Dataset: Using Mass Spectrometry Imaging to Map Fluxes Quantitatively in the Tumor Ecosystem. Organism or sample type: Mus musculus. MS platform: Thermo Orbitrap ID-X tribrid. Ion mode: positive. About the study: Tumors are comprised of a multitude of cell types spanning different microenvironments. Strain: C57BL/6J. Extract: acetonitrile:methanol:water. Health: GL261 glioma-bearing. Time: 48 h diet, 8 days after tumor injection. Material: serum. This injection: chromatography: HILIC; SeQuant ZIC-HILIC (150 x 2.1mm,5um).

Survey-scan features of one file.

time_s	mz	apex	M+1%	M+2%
299	151.087	2.7e4	-	-
299	188.103	2.5e4	-	-
299	213.095	2.5e4	-	-
299	338.342	2.3e4	-	-
299	103.131	2.3e4	-	-
299	171.102	2.2e4	-	-
299	276.196	2.2e4	-	-
299	718.022	2.2e4	-	-
299	875.073	2.1e4	-	-
299	79.452	2.1e4	-	-
299	236.038	2.0e4	-	-
299	181.142	2.0e4	-	-
299	126.055	1.9e4	-	-
299	227.128	1.8e4	-	-
299	140.068	1.8e4	-	-
299	188.201	1.8e4	-	-
299	163.133	1.7e4	-	-
299	179.126	1.6e4	-	-
301	119.080	1.6e5	-	-
301	285.083	1.0e5	-	-
304	290.160	1.1e5	-	-
304	240.109	6.0e4	-	-
304	189.087	2.9e4	-	-
304	159.113	1.8e4	-	-
306	280.104	1.6e5	-	-
306	116.062	1.3e5	-	-
306	282.111	1.2e5	-	-
306	129.102	5.4e4	-	-
306	133.063	4.2e4	-	-
306	96.081	3.0e4	-	-
306	378.212	2.8e4	-	-
306	142.086	1.8e4	-	-
306	157.133	1.8e4	-	-
308	105.045	1.8e5	-	-
308	399.162	1.3e5	-	-
308	453.344	1.2e5	-	-
308	68.049	1.2e5	-	-
308	98.060	1.2e5	-	-
308	170.117	1.1e5	-	-
308	132.056	7.6e4	-	-
